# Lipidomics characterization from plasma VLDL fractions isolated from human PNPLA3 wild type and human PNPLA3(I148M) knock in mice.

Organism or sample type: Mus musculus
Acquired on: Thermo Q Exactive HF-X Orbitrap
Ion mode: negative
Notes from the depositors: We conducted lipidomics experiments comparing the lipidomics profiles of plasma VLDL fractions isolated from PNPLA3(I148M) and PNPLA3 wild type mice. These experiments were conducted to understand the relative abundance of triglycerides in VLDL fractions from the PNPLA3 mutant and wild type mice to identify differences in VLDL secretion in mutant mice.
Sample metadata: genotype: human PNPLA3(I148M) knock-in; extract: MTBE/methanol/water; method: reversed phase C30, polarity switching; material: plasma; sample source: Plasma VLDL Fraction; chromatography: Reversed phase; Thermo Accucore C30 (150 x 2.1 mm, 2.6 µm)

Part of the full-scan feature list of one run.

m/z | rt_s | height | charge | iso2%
249.0468 | 893 | 8.9e5 | - | -
248.9060 | 893 | 3.5e5 | - | -
742.5411 | 895 | 1.6e6 | 1 | 13
248.8978 | 898 | 7.3e5 | - | -
248.9019 | 902 | 8.6e5 | - | -
346.8721 | 903 | 6.9e5 | - | -
348.8699 | 903 | 4.8e5 | - | -
880.6090 | 903 | 4.3e5 | 1 | -
856.6091 | 904 | 5.3e6 | 1 | 15
818.5938 | 905 | 4.4e5 | - | -
774.5461 | 906 | 3.5e6 | 1 | 14
248.8991 | 912 | 8.0e5 | - | -
790.5986 | 916 | 6.1e5 | 1 | -
249.0459 | 918 | 8.5e5 | - | -
248.9058 | 918 | 4.3e5 | - | -
868.6094 | 919 | 5.8e5 | 1 | 17
248.9010 | 921 | 8.4e5 | - | -
346.8722 | 922 | 8.0e5 | - | -
348.8698 | 922 | 5.7e5 | - | -
776.5617 | 925 | 2.8e6 | 1 | 16
249.0446 | 925 | 8.8e5 | - | -
248.9852 | 927 | 1.1e6 | - | -
249.0500 | 927 | 5.2e5 | - | -
280.9400 | 928 | 3.8e5 | - | -
844.6091 | 931 | 1.1e6 | 1 | 18
346.8722 | 931 | 1.1e6 | - | -
348.8699 | 931 | 8.5e5 | - | -
750.5458 | 932 | 1.9e6 | 1 | 15
248.8980 | 932 | 7.6e5 | - | -
840.6144 | 937 | 4.0e5 | - | -
829.6462 | 942 | 1.6e6 | 1 | 15
248.8981 | 942 | 7.7e5 | - | -
248.9016 | 945 | 8.8e5 | - | -
726.5458 | 947 | 5.8e5 | 1 | 19
752.5615 | 948 | 1.7e6 | 1 | 13
806.5936 | 948 | 1.0e6 | 1 | 12
249.0413 | 950 | 5.6e5 | - | -
803.6302 | 951 | 8.9e5 | 1 | 16
249.0460 | 953 | 8.9e5 | - | -
900.5967 | 953 | 4.8e5 | 1 | -
832.6095 | 954 | 7.1e6 | 1 | 17
855.6615 | 954 | 3.6e6 | 1 | 17
346.8722 | 958 | 7.1e5 | - | -
348.8699 | 958 | 4.7e5 | - | -
212.9106 | 959 | 2.5e6 | - | -
728.5616 | 963 | 9.4e5 | 1 | 14
242.9436 | 963 | 5.8e5 | - | -
248.9643 | 968 | 1.1e6 | - | -
829.6462 | 970 | 1.3e6 | 1 | 15
248.8966 | 971 | 4.8e5 | - | -
248.9044 | 974 | 7.6e5 | - | -
249.0424 | 976 | 6.5e5 | - | -
346.8722 | 977 | 7.1e5 | - | -
858.6249 | 978 | 5.7e5 | 1 | 17
348.8698 | 980 | 4.2e5 | - | -
843.6617 | 985 | 9.5e5 | 1 | -
248.8994 | 986 | 8.5e5 | - | -
212.9106 | 986 | 4.6e5 | - | -
249.0499 | 986 | 4.4e5 | - | -
248.9015 | 996 | 8.8e5 | - | -
249.0497 | 996 | 6.0e5 | - | -
802.5777 | 999 | 1.3e6 | 1 | -
817.6465 | 999 | 4.9e5 | 1 | -
346.8720 | 1003 | 5.2e5 | - | -
780.5931 | 1004 | 3.5e5 | 1 | -
384.9359 | 1006 | 4.8e5 | - | -
248.9046 | 1007 | 6.5e5 | - | -
280.9399 | 1007 | 4.6e5 | - | -
804.5932 | 1013 | 1.5e6 | 1 | -
346.8722 | 1014 | 6.3e5 | - | -
843.6618 | 1014 | 4.7e5 | 1 | -
348.8699 | 1014 | 4.7e5 | - | -
249.0461 | 1014 | 8.7e5 | - | -
778.5774 | 1018 | 8.2e5 | 1 | 17
857.6772 | 1022 | 1.4e7 | 1 | 16
925.6647 | 1022 | 1.0e6 | 1 | 16
346.8722 | 1024 | 6.2e5 | - | -
348.8699 | 1024 | 4.2e5 | - | -
249.0418 | 1029 | 6.8e5 | - | -
713.6217 | 1029 | 7.3e5 | 1 | -
346.8722 | 1029 | 6.9e5 | - | -
348.8699 | 1029 | 6.2e5 | - | -
780.5930 | 1030 | 1.7e6 | 1 | 24
854.6746 | 1031 | 1.0e6 | 1 | 17
248.9636 | 1031 | 8.5e5 | - | -
831.6617 | 1036 | 6.8e6 | 1 | 15
899.6492 | 1036 | 5.2e5 | 1 | 22
248.8960 | 1037 | 3.6e5 | - | -
249.0482 | 1038 | 7.6e5 | - | -
756.5929 | 1041 | 7.5e5 | 1 | 13
248.9641 | 1043 | 1.1e6 | - | -
828.6591 | 1044 | 1.3e6 | 1 | 16
248.9015 | 1044 | 8.8e5 | - | -
346.8722 | 1045 | 4.5e5 | - | -
248.9852 | 1045 | 1.0e6 | - | -
249.0417 | 1045 | 6.8e5 | - | -
248.9930 | 1045 | 5.2e5 | - | -
248.9049 | 1054 | 6.0e5 | - | -
346.8721 | 1055 | 5.9e5 | - | -
348.8698 | 1055 | 4.6e5 | - | -
